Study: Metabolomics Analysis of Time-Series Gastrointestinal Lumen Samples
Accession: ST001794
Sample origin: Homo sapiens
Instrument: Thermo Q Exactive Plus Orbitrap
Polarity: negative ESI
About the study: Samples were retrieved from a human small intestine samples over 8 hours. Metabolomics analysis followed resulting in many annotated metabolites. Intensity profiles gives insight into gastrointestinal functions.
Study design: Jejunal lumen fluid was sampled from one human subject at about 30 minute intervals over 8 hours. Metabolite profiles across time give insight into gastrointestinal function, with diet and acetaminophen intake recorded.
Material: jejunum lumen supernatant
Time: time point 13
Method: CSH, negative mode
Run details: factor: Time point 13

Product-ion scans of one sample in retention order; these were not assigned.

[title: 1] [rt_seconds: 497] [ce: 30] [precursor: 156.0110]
mz	int
78.972	18
79.980	34
92.049	481
156.011	1000

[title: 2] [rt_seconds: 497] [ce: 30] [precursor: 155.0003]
mz	int
72.992	1000
80.509	153
103.276	135

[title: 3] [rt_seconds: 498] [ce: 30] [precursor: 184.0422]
mz	int
76.968	65
85.923	11
94.979	44
166.032	89
182.027	13
184.042	1000

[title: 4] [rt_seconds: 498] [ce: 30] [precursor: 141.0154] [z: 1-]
mz	int
76.821	978
84.985	1000

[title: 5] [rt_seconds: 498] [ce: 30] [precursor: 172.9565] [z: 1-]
mz	int
154.946	1000
172.956	205

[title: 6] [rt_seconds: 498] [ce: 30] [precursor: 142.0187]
mz	int
79.503	896
112.995	935
119.832	911
128.179	1000

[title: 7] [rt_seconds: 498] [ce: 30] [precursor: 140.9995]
mz	int
70.138	947
75.809	1000
79.607	953
81.807	987
84.605	930

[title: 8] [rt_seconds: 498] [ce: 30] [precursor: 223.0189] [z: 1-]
mz	int
99.005	22
141.015	1000
141.052	28

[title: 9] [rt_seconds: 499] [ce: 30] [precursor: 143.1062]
mz	int
73.581	254
84.320	278
143.107	1000

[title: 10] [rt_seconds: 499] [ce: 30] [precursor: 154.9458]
mz	int
72.991	86
123.522	13
154.946	1000

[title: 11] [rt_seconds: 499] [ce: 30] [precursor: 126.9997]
mz	int
76.711	970
84.401	1000

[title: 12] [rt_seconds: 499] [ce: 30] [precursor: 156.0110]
mz	int
78.972	16
79.980	17
92.049	450
156.011	1000

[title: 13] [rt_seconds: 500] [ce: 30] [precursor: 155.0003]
mz	int
72.992	1000
96.882	112

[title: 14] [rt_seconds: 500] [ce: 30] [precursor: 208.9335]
mz	int
73.986	49
76.969	60
127.000	1000
141.016	204
166.127	46
201.204	70

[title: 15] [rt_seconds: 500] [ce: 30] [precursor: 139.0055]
mz	int
77.060	58
96.959	1000
98.489	54
110.789	50
139.005	351

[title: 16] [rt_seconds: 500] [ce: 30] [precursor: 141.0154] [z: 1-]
mz	int
74.616	729
77.215	820
79.886	745
110.668	1000
124.238	807

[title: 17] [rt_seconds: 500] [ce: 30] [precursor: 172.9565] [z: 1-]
mz	int
154.946	1000
172.956	200

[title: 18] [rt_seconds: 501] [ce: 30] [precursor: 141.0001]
mz	int
79.187	1000
92.839	872

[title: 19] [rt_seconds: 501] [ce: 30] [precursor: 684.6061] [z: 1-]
mz	int
94.040	898
203.050	1000
278.145	938
654.641	934

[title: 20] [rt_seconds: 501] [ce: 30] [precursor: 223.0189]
mz	int
99.005	28
141.015	1000
141.052	21

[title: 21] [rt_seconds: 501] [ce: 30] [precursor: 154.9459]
mz	int
72.992	95
101.561	13
154.946	1000

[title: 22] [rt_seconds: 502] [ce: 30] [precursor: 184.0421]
mz	int
76.968	45
94.979	24
166.031	100
182.027	15
184.042	1000

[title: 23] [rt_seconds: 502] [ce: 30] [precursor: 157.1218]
mz	int
75.007	149
89.023	41
93.052	44
98.938	191
109.008	19
113.925	768
157.122	1000

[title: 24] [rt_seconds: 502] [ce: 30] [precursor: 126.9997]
mz	int
71.753	726
116.376	727
116.693	1000

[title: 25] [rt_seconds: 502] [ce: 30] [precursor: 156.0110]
mz	int
78.972	14
79.979	10
92.049	440
156.011	1000

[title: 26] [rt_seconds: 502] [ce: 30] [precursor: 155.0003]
mz	int
72.992	1000
111.933	130

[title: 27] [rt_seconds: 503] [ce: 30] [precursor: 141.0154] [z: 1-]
mz	int
70.945	673
73.959	794
78.870	581
91.071	626
101.854	729
112.057	663
117.849	1000
137.065	793
138.166	587

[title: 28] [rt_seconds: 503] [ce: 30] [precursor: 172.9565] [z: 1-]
mz	int
76.968	21
154.946	1000
172.956	199

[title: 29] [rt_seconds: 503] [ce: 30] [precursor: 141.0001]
mz	int
70.039	688
72.964	829
80.110	674
81.909	801
87.962	767
90.916	736
94.887	739
95.047	767
113.867	966
124.891	783
126.828	912
127.101	779
127.112	1000
129.980	875
129.991	714
130.159	705
131.113	726
135.076	697

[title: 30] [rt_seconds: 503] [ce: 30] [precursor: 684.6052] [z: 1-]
mz	int
122.990	893
137.848	800
434.653	817
436.233	895
461.876	892
572.330	1000

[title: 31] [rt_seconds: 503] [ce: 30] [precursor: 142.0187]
mz	int
70.305	812
73.252	837
77.473	791
85.009	978
90.405	1000
128.456	789

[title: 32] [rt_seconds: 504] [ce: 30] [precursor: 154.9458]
mz	int
72.992	98
154.946	1000

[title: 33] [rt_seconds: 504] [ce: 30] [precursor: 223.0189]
mz	int
141.015	1000
141.051	29

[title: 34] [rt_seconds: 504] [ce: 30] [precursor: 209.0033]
mz	int
122.013	44
127.000	1000
128.004	50
141.016	143
188.192	45
203.044	55

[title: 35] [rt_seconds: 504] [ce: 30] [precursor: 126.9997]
mz	int
76.843	1000
79.737	831
98.990	960

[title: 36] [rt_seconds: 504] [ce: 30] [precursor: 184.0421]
mz	int
76.968	63
94.979	48
166.032	119
182.026	17
184.042	1000

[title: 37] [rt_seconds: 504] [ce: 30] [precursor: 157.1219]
mz	int
75.007	154
89.023	35
93.052	42
96.975	28
98.938	181
113.096	26
113.925	859
157.122	1000

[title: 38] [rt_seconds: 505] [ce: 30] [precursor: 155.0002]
mz	int
72.992	1000
73.028	169

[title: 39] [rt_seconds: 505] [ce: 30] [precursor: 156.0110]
mz	int
78.972	34
79.979	42
92.049	450
156.011	1000

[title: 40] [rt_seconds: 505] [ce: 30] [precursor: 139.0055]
mz	int
96.958	1000
139.005	311

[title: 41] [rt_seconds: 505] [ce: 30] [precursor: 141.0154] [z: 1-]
mz	int
74.008	922
76.911	679
77.055	956
79.884	765
82.992	1000
82.998	872
90.016	768
93.864	729
95.031	767
99.056	782
102.980	891
118.896	783
119.132	767
125.064	719
127.903	768
133.119	637

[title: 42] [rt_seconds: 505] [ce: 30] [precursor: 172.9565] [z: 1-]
mz	int
154.946	1000
172.956	202

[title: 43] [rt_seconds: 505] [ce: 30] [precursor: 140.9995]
mz	int
79.131	1000
79.369	794
109.992	902
123.711	908

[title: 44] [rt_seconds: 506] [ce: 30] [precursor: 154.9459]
mz	int
72.992	92
82.969	11
87.879	13
99.923	12
154.946	1000

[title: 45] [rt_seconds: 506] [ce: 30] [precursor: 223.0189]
mz	int
99.004	47
141.015	1000
141.051	49

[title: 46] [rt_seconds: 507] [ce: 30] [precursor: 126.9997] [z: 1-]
mz	int
100.190	1000
108.393	736
118.095	824

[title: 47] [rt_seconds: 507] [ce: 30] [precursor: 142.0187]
mz	int
77.726	896
85.108	886
135.810	1000

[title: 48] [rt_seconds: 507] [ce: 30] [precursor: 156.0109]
mz	int
78.972	14
79.980	16
92.049	449
156.011	1000

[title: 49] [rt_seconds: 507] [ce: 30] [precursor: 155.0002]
mz	int
72.992	1000
73.028	146
151.825	120

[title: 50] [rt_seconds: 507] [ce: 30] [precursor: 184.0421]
mz	int
76.968	62
94.979	53
104.951	10
166.031	111
182.027	18
184.042	1000

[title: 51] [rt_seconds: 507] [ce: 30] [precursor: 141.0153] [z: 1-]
mz	int
91.660	1000

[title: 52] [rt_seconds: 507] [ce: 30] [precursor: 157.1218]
mz	int
75.007	183
89.023	84
93.052	48
96.975	20
98.938	154
113.096	42
113.925	773
114.933	24
129.007	25
143.941	26
145.990	26
157.122	1000

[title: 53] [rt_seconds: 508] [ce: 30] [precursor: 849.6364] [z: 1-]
mz	int
119.065	1000
148.671	950
158.248	883
331.967	977
836.628	913

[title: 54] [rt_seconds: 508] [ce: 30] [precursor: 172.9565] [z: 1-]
mz	int
154.946	1000
172.957	203

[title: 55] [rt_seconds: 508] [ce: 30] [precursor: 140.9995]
mz	int
78.543	903
88.085	893
112.523	1000

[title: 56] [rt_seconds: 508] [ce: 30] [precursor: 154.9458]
mz	int
72.991	117
73.028	13
147.863	14
152.188	11
154.946	1000

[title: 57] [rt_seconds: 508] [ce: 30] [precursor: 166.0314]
mz	int
73.051	955
80.580	979
81.870	1000

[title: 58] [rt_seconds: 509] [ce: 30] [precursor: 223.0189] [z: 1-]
mz	int
99.005	26
141.015	1000
141.053	20

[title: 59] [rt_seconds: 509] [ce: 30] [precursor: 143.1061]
mz	int
85.592	191
86.860	160
88.868	197
93.711	164
143.106	1000

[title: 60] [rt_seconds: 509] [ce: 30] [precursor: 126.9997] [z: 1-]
mz	int
73.975	974
112.072	952
122.919	1000

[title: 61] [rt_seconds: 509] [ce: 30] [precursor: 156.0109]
mz	int
78.972	30
79.979	17
92.049	476
156.011	1000

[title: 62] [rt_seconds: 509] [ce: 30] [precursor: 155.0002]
mz	int
72.274	117
72.992	1000
75.209	120
91.335	130
144.324	114

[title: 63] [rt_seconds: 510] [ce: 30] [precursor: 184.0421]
mz	int
76.968	68
79.968	10
94.979	43
102.088	10
164.948	10
166.032	93
182.027	21
184.042	1000

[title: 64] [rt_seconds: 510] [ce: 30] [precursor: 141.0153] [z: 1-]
mz	int
71.046	800
73.106	813
75.893	708
78.955	779
78.982	868
81.103	876
83.005	749
85.114	712
97.056	769
122.068	987
127.020	1000

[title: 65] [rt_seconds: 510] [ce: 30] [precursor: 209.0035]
mz	int
76.969	63
102.922	49
127.000	1000
141.016	265
166.829	52
166.983	62
190.782	53
191.057	73

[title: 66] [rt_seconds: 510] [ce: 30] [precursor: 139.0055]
mz	int
96.958	1000
105.085	40
106.964	35
139.005	327

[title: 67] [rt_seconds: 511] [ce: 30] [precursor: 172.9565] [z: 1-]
mz	int
76.968	20
154.946	1000
172.956	189

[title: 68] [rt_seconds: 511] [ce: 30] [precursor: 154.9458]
mz	int
72.992	117
94.979	12
123.988	12
154.946	1000

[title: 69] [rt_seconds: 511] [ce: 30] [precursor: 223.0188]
mz	int
99.005	51
141.015	1000

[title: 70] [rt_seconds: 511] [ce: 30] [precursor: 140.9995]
mz	int
99.833	1000

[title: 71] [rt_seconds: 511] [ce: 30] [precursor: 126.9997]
mz	int
77.027	846
94.998	901
122.011	1000
123.013	984

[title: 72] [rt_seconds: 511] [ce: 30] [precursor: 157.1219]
mz	int
75.007	188
89.023	52
93.053	24
96.975	29
98.938	185
113.096	34
113.925	744
157.122	1000

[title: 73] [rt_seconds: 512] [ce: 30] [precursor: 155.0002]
mz	int
72.991	1000
74.547	97
89.356	94
112.750	91

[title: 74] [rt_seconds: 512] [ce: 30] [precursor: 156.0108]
mz	int
78.972	28
79.979	37
92.049	471
156.011	1000
